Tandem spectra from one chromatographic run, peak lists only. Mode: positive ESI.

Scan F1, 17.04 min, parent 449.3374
431.318 100
413.375 18
432.278 18
391.388 13
363.980 11
389.445 11
388.842 9
123.018 8
228.239 7
415.451 7
390.084 7
386.779 7
308.995 6
329.224 6
239.266 6
438.354 6
351.348 6
289.929 5
406.926 5
140.086 5
414.404 4
433.164 4
307.270 4
365.103 4
367.399 4
317.377 3
421.359 3
322.833 3
254.926 3
301.017 3
386.016 3
181.176 3
393.424 3

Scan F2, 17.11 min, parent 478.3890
460.199 100
461.241 49
418.203 22
393.122 14
443.285 13
356.932 13
358.078 11
469.525 9
442.455 9
343.056 9
348.276 8
349.312 8
167.911 8
434.075 8
438.101 7
419.106 7
393.869 7
415.118 7
391.379 5
432.207 5
325.179 5
279.297 5
295.239 5
433.216 5
435.903 4
405.199 4
420.339 4
213.044 4
458.275 4
378.448 4
309.307 4
416.021 4
297.272 4
339.188 4
140.995 4
404.249 3

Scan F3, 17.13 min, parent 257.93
241.250 100
239.289 53
196.991 41
229.205 24
215.093 22
201.227 22
117.064 21
198.092 21
167.987 19
82.040 15
88.975 15
226.276 13
137.173 13
232.772 12
187.952 9
102.049 9
221.929 8
212.266 8
193.988 7
198.851 6
216.969 6
189.131 6
213.115 6
173.202 6
93.059 6
114.022 5
182.987 5
87.013 4
208.971 4
171.982 4
146.060 3

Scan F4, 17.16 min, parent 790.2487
355.071 100
237.080 74
341.018 48
281.052 42
359.029 35
285.010 30
299.062 26
149.045 18
429.090 14
223.064 14
266.999 12
225.044 9
415.039 6
184.074 5
344.980 5
221.085 5
147.067 4
311.099 3
326.970 3
371.106 3

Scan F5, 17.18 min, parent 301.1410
240.237 100
283.222 8
245.193 7
241.270 4
255.261 4
189.060 3

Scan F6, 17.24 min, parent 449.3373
431.258 100
389.151 31
432.293 29
440.372 29
290.945 18
407.413 15
433.040 12
363.935 11
361.279 11
408.358 10
389.978 9
305.207 9
277.180 8
405.086 8
385.670 8
352.357 7
328.328 7
165.095 6
365.023 6
349.254 6
109.041 6
282.297 6
155.093 5
444.052 5
123.099 5
194.809 5
391.265 5
217.106 5
413.446 5
149.949 5
336.256 5
313.925 5
263.126 4
375.223 4
220.890 4
392.057 4

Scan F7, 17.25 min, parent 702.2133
685.436 100
503.290 37
684.458 34
683.527 26
595.012 24
616.909 18
667.207 13
638.740 11
644.511 11
643.576 10
227.141 10
652.541 10
666.183 8
641.856 7
639.712 7
642.619 7
627.262 6
640.748 6
618.005 6
651.077 6
429.122 5
579.234 5
604.108 5
588.092 5
658.339 4
526.249 4
667.880 4
533.167 4
671.516 4
184.157 4
541.350 4
566.771 4
177.174 4
660.794 4
693.367 4
353.301 4

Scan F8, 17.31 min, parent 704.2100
686.555 100
687.559 35
695.076 27
685.432 22
619.148 21
184.020 20
617.547 15
644.376 15
643.238 15
620.262 14
357.293 14
645.238 13
504.379 12
371.431 10
695.936 10
669.097 9
641.437 9
674.122 9
585.370 9
507.207 9
596.581 9
660.423 8
667.766 8
625.587 8
569.176 7
672.425 7
483.353 7
367.692 7
267.129 7
252.084 7
662.829 6
561.288 6
659.446 6
554.636 6
271.121 6
559.324 6

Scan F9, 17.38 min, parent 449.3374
431.409 100
361.282 20
440.396 19
391.132 18
364.139 17
413.429 16
389.220 16
403.459 15
432.367 14
407.149 10
337.126 9
369.146 8
309.291 8
290.989 8
417.417 8
430.687 6
404.384 6
396.260 6
368.321 6
392.215 6
393.289 5
203.045 5
444.102 5
319.245 5
385.374 5
328.020 5
433.197 4
405.041 4
351.149 4
375.349 4
241.277 4
349.206 4
299.350 4
353.427 4
386.239 3
267.186 3

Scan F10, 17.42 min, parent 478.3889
460.217 100
461.232 46
392.781 23
418.103 18
419.093 18
443.019 16
459.403 15
420.181 12
391.196 12
343.089 10
415.940 10
357.041 9
441.995 9
436.515 8
437.177 7
469.276 7
421.229 7
241.131 7
393.796 6
414.808 6
446.199 6
335.874 6
311.313 5
333.218 5
347.185 5
397.034 5
358.052 5
349.132 5
461.921 5
403.977 5
296.328 4
362.985 4
405.214 4
167.984 3
428.214 3
417.143 3

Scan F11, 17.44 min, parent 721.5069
661.416 100
637.148 44
703.252 40
635.928 39
704.302 32
663.531 30
636.544 20
679.314 20
662.365 18
585.302 17
597.607 15
676.601 14
658.152 13
677.743 12
685.123 11
564.057 11
595.448 10
401.115 10
632.333 10
586.205 10
685.787 9
621.033 8
237.011 8
443.358 8
577.432 8
593.821 7
373.196 7
675.407 7
302.140 7
509.221 7
615.857 7
473.730 6
464.298 6
252.317 6
705.354 6
268.911 6

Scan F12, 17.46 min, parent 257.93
241.130 100
240.226 95
239.284 66
198.151 57
215.036 48
175.057 28
197.085 27
229.130 22
199.962 17
202.131 17
199.221 17
237.967 16
222.141 15
201.110 13
214.057 13
171.015 12
181.078 12
215.901 11
225.000 9
107.961 9
57.035 8
188.084 8
221.255 7
170.124 7
123.121 7
186.009 6
208.961 6
166.203 5
183.041 5
103.067 5
177.100 5
224.118 5
137.856 4
96.042 4
169.107 4
173.077 4

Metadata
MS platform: LTQ Velos ETD
Method: LC-MS/MS lipidomics, positive mode
Run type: blank
Dataset: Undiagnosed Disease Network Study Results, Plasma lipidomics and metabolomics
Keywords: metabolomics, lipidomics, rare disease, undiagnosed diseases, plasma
